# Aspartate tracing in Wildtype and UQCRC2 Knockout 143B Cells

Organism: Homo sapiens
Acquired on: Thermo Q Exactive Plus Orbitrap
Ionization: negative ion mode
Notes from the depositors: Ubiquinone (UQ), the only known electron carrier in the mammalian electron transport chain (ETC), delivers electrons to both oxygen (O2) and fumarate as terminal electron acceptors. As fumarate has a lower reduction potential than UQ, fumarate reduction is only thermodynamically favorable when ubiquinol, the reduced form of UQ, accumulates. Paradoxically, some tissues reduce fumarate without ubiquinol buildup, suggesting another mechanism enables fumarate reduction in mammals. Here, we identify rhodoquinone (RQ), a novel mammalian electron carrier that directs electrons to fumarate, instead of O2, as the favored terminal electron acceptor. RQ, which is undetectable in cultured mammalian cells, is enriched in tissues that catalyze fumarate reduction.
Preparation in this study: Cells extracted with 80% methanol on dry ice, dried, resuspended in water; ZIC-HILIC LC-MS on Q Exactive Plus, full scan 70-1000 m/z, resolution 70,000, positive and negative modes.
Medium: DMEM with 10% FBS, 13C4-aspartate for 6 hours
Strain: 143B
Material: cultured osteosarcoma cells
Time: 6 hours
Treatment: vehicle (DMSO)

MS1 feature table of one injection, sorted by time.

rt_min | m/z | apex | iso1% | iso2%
9.24 | 197.081 | 2.2e4 | - | -
9.24 | 309.019 | 2.2e4 | - | -
9.24 | 304.061 | 6.4e4 | - | -
9.24 | 231.955 | 3.9e4 | - | -
9.24 | 526.132 | 2.9e4 | - | -
9.24 | 618.252 | 2.5e4 | 47 | -
9.26 | 80.964 | 1.0e5 | - | -
9.26 | 157.128 | 8.1e4 | - | -
9.26 | 398.985 | 3.6e4 | - | -
9.26 | 164.115 | 3.0e4 | - | -
9.27 | 629.060 | 3.0e4 | - | -
9.29 | 74.023 | 1.4e5 | - | -
9.29 | 259.022 | 1.2e5 | - | -
9.29 | 154.011 | 1.2e5 | - | -
9.29 | 393.094 | 3.9e4 | - | -
9.29 | 443.047 | 3.7e4 | - | -
9.29 | 99.019 | 3.1e4 | - | -
9.29 | 158.128 | 2.7e4 | - | -
9.29 | 250.021 | 2.6e4 | - | -
9.29 | 308.098 | 2.2e4 | - | -
9.29 | 365.048 | 4.2e4 | - | -
9.29 | 632.267 | 3.2e4 | 40 | -
9.29 | 347.024 | 2.3e4 | - | -
9.31 | 313.044 | 1.3e5 | - | -
9.31 | 421.064 | 1.2e5 | 15 | -
9.31 | 322.044 | 7.4e4 | - | -
9.31 | 517.112 | 6.3e4 | - | -
9.31 | 120.979 | 5.0e4 | - | -
9.31 | 604.130 | 4.0e4 | - | -
9.31 | 248.973 | 3.5e4 | - | -
9.31 | 141.018 | 3.2e4 | - | -
9.31 | 251.976 | 2.8e4 | - | -
9.31 | 563.068 | 2.8e4 | - | -
9.31 | 187.107 | 2.7e4 | - | -
9.31 | 632.100 | 2.7e4 | - | -
9.31 | 311.977 | 2.6e4 | - | -
9.31 | 117.074 | 2.5e4 | - | -
9.31 | 617.058 | 3.7e4 | 60 | -
9.31 | 616.149 | 3.4e4 | 27 | -
9.31 | 289.995 | 2.8e4 | - | -
9.33 | 192.017 | 1.2e5 | - | -
9.33 | 273.038 | 9.2e4 | - | -
9.33 | 125.899 | 7.6e4 | - | -
9.33 | 684.051 | 6.1e4 | 33 | -
9.33 | 839.091 | 3.9e4 | - | -
9.33 | 144.065 | 2.8e4 | - | -
9.33 | 149.008 | 2.8e4 | - | -
9.33 | 211.170 | 2.7e4 | - | -
9.34 | 288.005 | 4.2e4 | - | -
9.34 | 304.038 | 3.1e4 | - | -
9.34 | 494.047 | 2.6e4 | - | -
9.36 | 323.028 | 9.7e4 | 13 | -
9.36 | 611.088 | 4.2e4 | 17 | -
9.36 | 108.020 | 3.5e4 | - | -
9.36 | 214.188 | 3.0e4 | - | -
9.36 | 474.059 | 2.7e4 | - | -
9.36 | 197.081 | 2.3e4 | - | -
9.38 | 126.055 | 3.7e4 | - | -
9.38 | 93.000 | 3.6e4 | - | -
9.38 | 112.050 | 3.5e4 | - | -
9.38 | 144.073 | 3.1e4 | - | -
9.38 | 460.086 | 3.0e4 | - | -
9.38 | 152.034 | 2.4e4 | - | -
9.39 | 232.010 | 7.6e4 | - | -
9.39 | 243.098 | 5.8e4 | - | -
9.39 | 495.182 | 4.5e4 | 20 | -
9.39 | 644.030 | 3.2e4 | 24 | -
9.39 | 493.026 | 2.9e4 | - | -
9.41 | 628.057 | 1.7e5 | - | -
9.41 | 380.026 | 7.8e4 | - | -
9.41 | 91.029 | 7.3e4 | - | -
9.41 | 136.050 | 6.1e4 | - | -
9.41 | 231.997 | 6.0e4 | - | -
9.41 | 121.051 | 6.0e4 | - | -
9.41 | 248.957 | 5.8e4 | - | -
9.41 | 137.034 | 5.5e4 | - | -
9.41 | 122.035 | 5.2e4 | - | -
9.41 | 511.107 | 4.9e4 | - | -
9.41 | 105.044 | 4.8e4 | - | -
9.41 | 150.039 | 4.6e4 | - | -
9.41 | 133.051 | 4.5e4 | - | -
9.41 | 81.044 | 4.5e4 | - | -
9.41 | 136.890 | 4.3e4 | - | -
9.41 | 130.040 | 4.1e4 | - | -
9.41 | 170.081 | 4.1e4 | - | -
9.41 | 202.071 | 3.9e4 | - | -
9.41 | 481.166 | 3.4e4 | - | -
9.41 | 157.112 | 3.3e4 | - | -
9.41 | 126.091 | 2.9e4 | - | -
9.41 | 303.536 | 2.4e4 | - | -
9.41 | 255.215 | 2.4e4 | - | -
9.41 | 380.945 | 1.2e5 | 11 | -
9.43 | 268.916 | 2.0e5 | - | -
9.43 | 132.055 | 1.8e5 | - | -
9.43 | 83.024 | 1.0e5 | - | -
9.43 | 157.116 | 6.8e4 | - | -
9.43 | 92.024 | 6.8e4 | - | -
9.43 | 148.050 | 6.8e4 | - | -
9.43 | 163.061 | 6.6e4 | - | -
9.43 | 149.046 | 6.5e4 | - | -
9.43 | 120.055 | 6.1e4 | - | -
9.43 | 95.024 | 4.7e4 | - | -
9.43 | 123.055 | 4.7e4 | - | -
9.43 | 175.061 | 4.0e4 | - | -
9.43 | 150.066 | 3.9e4 | - | -
9.43 | 105.054 | 2.9e4 | - | -
9.43 | 82.040 | 2.8e4 | - | -
9.43 | 416.966 | 2.5e4 | - | -
9.43 | 402.008 | 2.3e4 | - | -
9.43 | 149.060 | 2.2e4 | - | -
9.45 | 228.957 | 1.8e5 | - | -
9.45 | 328.981 | 4.9e4 | - | -
9.45 | 151.075 | 3.7e4 | - | -
9.45 | 175.024 | 3.5e4 | - | -
9.45 | 221.154 | 3.1e4 | - | -
9.45 | 384.912 | 2.6e4 | - | -
9.45 | 164.107 | 2.4e4 | - | -
9.45 | 269.916 | 2.3e4 | - | -
9.46 | 324.945 | 2.0e5 | - | -
9.46 | 258.038 | 1.5e5 | - | -
9.48 | 445.122 | 4.6e4 | - | -
9.48 | 402.922 | 3.8e4 | 17 | -
9.48 | 161.008 | 2.6e4 | - | -
9.48 | 188.056 | 2.4e4 | - | -
9.48 | 172.097 | 2.3e4 | - | -
9.48 | 444.102 | 2.3e4 | - | -
9.50 | 274.104 | 1.3e5 | 15 | -
9.50 | 136.996 | 3.4e4 | - | -
9.50 | 94.992 | 3.4e4 | - | -
9.50 | 164.115 | 2.9e4 | - | -
9.50 | 177.039 | 2.6e4 | - | -
9.50 | 325.945 | 2.5e4 | - | -
9.53 | 203.066 | 9.8e4 | - | -
9.53 | 125.899 | 6.6e4 | - | -
9.53 | 178.959 | 6.1e4 | - | -
9.53 | 363.098 | 5.8e4 | 21 | -
9.53 | 399.009 | 4.8e4 | - | -
9.53 | 360.970 | 4.8e4 | - | -
9.53 | 251.003 | 4.3e4 | - | -
9.53 | 200.941 | 4.1e4 | - | -
9.53 | 380.078 | 3.5e4 | - | -
9.53 | 108.020 | 3.2e4 | - | -
9.53 | 498.057 | 3.1e4 | 19 | -
9.53 | 82.953 | 2.7e4 | - | -
9.53 | 156.138 | 2.7e4 | - | -
9.53 | 75.993 | 2.4e4 | - | -
9.53 | 297.106 | 2.6e4 | - | -
9.55 | 253.050 | 1.7e5 | - | -
9.55 | 74.992 | 1.4e5 | - | -
9.55 | 99.924 | 3.3e4 | - | -
9.55 | 186.025 | 3.2e4 | - | -
9.55 | 236.870 | 2.8e4 | - | -
9.55 | 149.055 | 2.8e4 | - | -
9.56 | 406.902 | 4.6e4 | 19 | -
9.58 | 229.082 | 1.4e5 | 11 | -
9.58 | 239.016 | 5.2e4 | - | -
9.58 | 257.114 | 4.9e4 | 13 | -
9.58 | 132.983 | 4.3e4 | - | -
9.58 | 134.959 | 4.3e4 | - | -
9.58 | 167.043 | 3.0e4 | - | -
9.58 | 114.934 | 2.9e4 | - | -
9.58 | 122.984 | 2.4e4 | - | -
9.60 | 328.058 | 1.5e5 | 11 | -
9.60 | 154.946 | 1.4e5 | - | -
9.60 | 233.077 | 1.4e5 | - | -
9.60 | 260.088 | 9.9e4 | - | -
9.60 | 148.050 | 9.6e4 | - | -
9.60 | 91.029 | 9.6e4 | - | -
9.60 | 163.061 | 9.2e4 | - | -
9.60 | 90.932 | 6.2e4 | - | -
9.60 | 92.024 | 6.1e4 | - | -
9.60 | 208.934 | 5.9e4 | - | -
9.60 | 240.870 | 5.5e4 | - | -
9.60 | 328.046 | 5.2e4 | 26 | 15
9.60 | 168.027 | 5.1e4 | - | -
9.60 | 117.927 | 4.2e4 | - | -
9.60 | 192.102 | 3.9e4 | - | -
9.60 | 140.964 | 3.7e4 | - | -
9.60 | 238.870 | 3.6e4 | - | -
9.60 | 173.045 | 3.5e4 | - | -
9.60 | 234.872 | 3.5e4 | - | -
9.60 | 82.040 | 3.1e4 | - | -
9.60 | 171.040 | 3.0e4 | - | -
9.60 | 180.957 | 3.0e4 | - | -
9.60 | 168.049 | 2.9e4 | - | -
9.60 | 149.060 | 2.6e4 | - | -
9.60 | 210.931 | 2.6e4 | - | -
9.60 | 143.914 | 2.6e4 | - | -
9.60 | 183.066 | 2.5e4 | - | -
9.60 | 170.832 | 2.5e4 | - | -
9.60 | 232.924 | 4.1e4 | - | -
9.60 | 239.871 | 2.7e4 | - | -
9.60 | 344.032 | 2.4e4 | - | -
9.62 | 134.893 | 1.1e5 | - | -
9.62 | 125.899 | 6.7e4 | - | -
9.62 | 237.871 | 4.4e4 | - | -
9.62 | 185.056 | 4.1e4 | - | -
9.62 | 174.011 | 3.9e4 | - | -
9.62 | 116.034 | 3.6e4 | - | -
9.62 | 153.055 | 3.1e4 | - | -
